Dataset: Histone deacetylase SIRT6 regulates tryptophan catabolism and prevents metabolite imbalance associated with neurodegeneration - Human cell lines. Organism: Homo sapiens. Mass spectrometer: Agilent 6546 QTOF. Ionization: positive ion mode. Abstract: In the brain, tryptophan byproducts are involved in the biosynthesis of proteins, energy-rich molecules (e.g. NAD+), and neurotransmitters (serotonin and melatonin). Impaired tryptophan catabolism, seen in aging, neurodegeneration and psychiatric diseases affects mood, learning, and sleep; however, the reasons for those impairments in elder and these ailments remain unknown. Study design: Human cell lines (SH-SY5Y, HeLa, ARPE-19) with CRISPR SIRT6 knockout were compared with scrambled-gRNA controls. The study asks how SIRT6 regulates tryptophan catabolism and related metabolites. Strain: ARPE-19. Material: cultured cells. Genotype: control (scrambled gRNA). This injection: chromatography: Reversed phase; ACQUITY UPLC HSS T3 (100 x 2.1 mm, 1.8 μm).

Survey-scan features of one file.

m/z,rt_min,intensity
380.208,17.87,4.1e4
211.946,17.87,3.9e4
938.447,17.87,3.0e4
423.742,17.87,2.7e4
326.879,17.87,1.8e4
939.953,17.87,1.8e4
213.941,17.87,1.6e4
174.956,17.89,1.3e5
113.017,17.89,1.2e5
93.503,17.89,1.1e5
98.961,17.89,9.6e4
176.953,17.89,8.9e4
101.964,17.89,8.1e4
291.889,17.89,7.9e4
142.991,17.89,6.9e4
74.530,17.89,6.5e4
293.884,17.89,6.3e4
71.990,17.89,6.0e4
74.032,17.89,5.9e4
226.012,17.89,5.6e4
332.915,17.89,5.5e4
126.960,17.89,4.7e4
53.018,17.89,4.7e4
138.980,17.89,4.7e4
334.911,17.89,4.4e4
93.005,17.89,3.7e4
100.956,17.89,3.6e4
324.883,17.89,3.5e4
94.045,17.89,3.5e4
202.996,17.89,3.3e4
126.967,17.89,3.3e4
322.886,17.89,3.2e4
147.952,17.89,3.2e4
114.016,17.89,3.2e4
144.957,17.89,2.9e4
178.949,17.89,2.7e4
295.881,17.89,2.2e4
70.494,17.89,1.9e4
72.990,17.89,1.9e4
139.987,17.89,1.8e4
257.939,17.89,1.8e4
843.879,17.89,1.8e4
169.046,17.89,1.7e4
124.964,17.91,1.2e5
112.519,17.91,9.6e4
284.910,17.91,3.0e4
952.463,17.91,3.0e4
133.930,17.91,2.5e4
215.983,17.91,2.2e4
71.492,17.91,2.2e4
228.007,17.91,2.1e4
534.938,17.91,2.1e4
99.512,17.91,1.8e4
97.953,17.91,1.7e4
115.964,17.91,1.7e4
110.008,17.93,9.7e4
544.282,17.93,2.9e4
140.961,17.95,1.1e5
195.993,17.95,6.9e4
154.967,17.95,3.9e4
84.959,17.95,2.8e4
825.896,17.95,2.8e4
824.893,17.95,1.6e4
806.936,17.97,7.0e4
82.022,17.97,6.1e4
171.959,17.97,5.9e4
102.034,17.97,5.2e4
109.521,17.97,3.9e4
792.917,17.97,3.1e4
87.509,17.97,3.0e4
814.420,17.97,2.9e4
173.956,17.97,2.2e4
906.923,17.97,2.1e4
68.495,17.97,2.0e4
83.517,17.97,1.9e4
130.933,17.97,1.8e4
130.521,17.97,1.8e4
800.405,17.97,1.7e4
947.452,18.00,4.3e4
686.385,18.00,2.0e4
632.637,18.00,1.9e4
878.964,18.02,5.5e4
631.971,18.02,1.9e4
800.949,18.02,1.8e4
708.398,18.02,1.7e4
586.312,18.02,1.7e4
184.073,18.04,1.2e5
980.503,18.04,3.8e4
924.502,18.04,2.6e4
787.925,18.06,3.3e4
938.464,18.06,2.8e4
892.979,18.06,2.6e4
811.951,18.06,2.5e4
654.005,18.06,1.7e4
366.139,18.08,1.2e5
774.948,18.08,3.3e4
910.486,18.08,1.8e4
745.249,18.08,1.7e4
797.937,18.10,6.1e4
966.979,18.10,3.0e4
941.975,18.10,2.5e4
204.086,18.10,2.3e4
868.951,18.10,1.8e4
787.959,18.12,1.4e5
773.944,18.12,6.7e4
694.383,18.12,3.2e4
788.426,18.12,3.0e4
348.069,18.12,2.6e4
659.239,18.12,2.3e4
152.477,18.12,2.2e4
149.988,18.14,7.3e4
930.482,18.14,4.2e4
96.011,18.14,2.5e4
934.008,18.14,2.4e4
704.356,18.14,1.6e4
613.665,18.16,3.8e4
140.951,18.16,3.6e4
644.989,18.16,1.6e4
919.491,18.18,9.6e4
292.102,18.18,6.1e4
816.718,18.18,3.3e4
454.154,18.18,2.7e4
532.294,18.18,1.6e4
890.654,18.20,4.1e4
941.473,18.20,2.7e4
274.091,18.20,1.9e4
704.691,18.20,1.8e4
910.987,18.20,1.7e4
934.510,18.20,1.7e4
920.495,18.23,5.7e4
920.996,18.23,2.8e4
658.237,18.25,8.0e4
60.050,18.25,2.6e4
763.035,18.25,2.4e4
933.506,18.27,2.6e4
907.389,18.27,2.1e4
775.451,18.27,1.8e4
918.685,18.29,1.9e4
916.398,18.31,3.3e4
613.330,18.37,4.0e4
875.395,18.37,2.5e4
762.700,18.37,2.4e4
613.999,18.37,2.2e4
763.367,18.37,1.6e4
916.732,18.39,4.2e4
162.907,18.39,2.2e4
80.948,18.39,2.1e4
907.054,18.39,1.9e4
687.801,18.39,1.6e4
758.014,18.41,3.6e4
749.342,18.41,2.7e4
907.723,18.41,1.9e4
165.983,18.46,1.6e4
282.910,18.48,6.9e4
241.883,18.48,3.1e4
763.345,18.50,2.1e4
759.017,18.52,1.8e4
946.451,18.58,2.5e4
870.035,18.71,1.6e4
102.034,18.75,3.1e4
869.749,18.75,1.6e4
946.953,18.77,2.2e4
869.891,18.79,1.7e4
130.008,18.94,7.7e4
90.055,19.02,2.2e4
199.029,19.06,4.0e4
261.490,19.12,1.8e4
277.859,19.12,1.6e4
113.963,19.14,4.1e4
304.891,19.14,2.3e4
110.521,19.17,6.5e4
200.994,19.17,3.9e4
109.022,19.19,3.9e4
72.937,19.19,2.2e4
287.888,19.21,6.6e4
92.005,19.21,2.3e4
181.988,19.23,4.7e4
112.956,19.23,4.6e4
318.886,19.23,2.4e4
140.961,19.25,3.9e4
69.993,19.25,3.2e4
133.927,19.25,2.0e4
247.943,19.25,1.7e4
139.963,19.27,6.4e4
328.915,19.27,2.0e4
180.989,19.29,1.0e5
170.961,19.29,1.8e4
127.961,19.29,1.8e4
294.862,19.29,1.7e4
153.982,19.31,4.6e4
147.970,19.31,4.4e4
143.959,19.31,2.4e4
174.953,19.33,9.0e4
97.968,19.33,7.5e4
81.937,19.33,7.2e4
186.981,19.33,5.8e4
96.011,19.33,2.9e4
371.949,19.33,2.0e4
213.982,19.33,1.8e4
98.512,19.35,3.1e4
131.929,19.37,5.9e4
140.951,19.37,4.4e4
172.965,19.37,1.7e4
195.993,19.40,4.2e4
127.457,19.40,2.4e4
91.008,19.42,4.5e4
181.977,19.42,1.8e4
349.447,19.42,1.8e4
149.988,19.46,7.7e4
357.447,19.46,2.3e4
348.946,19.48,7.2e4
351.435,19.48,3.8e4
87.509,19.48,2.2e4
108.961,19.48,1.6e4
350.932,19.50,2.9e4
154.967,19.52,2.9e4
209.945,19.52,2.0e4
328.433,19.54,2.4e4
138.480,19.67,1.7e4
128.950,19.69,3.4e4
182.994,19.73,4.0e4
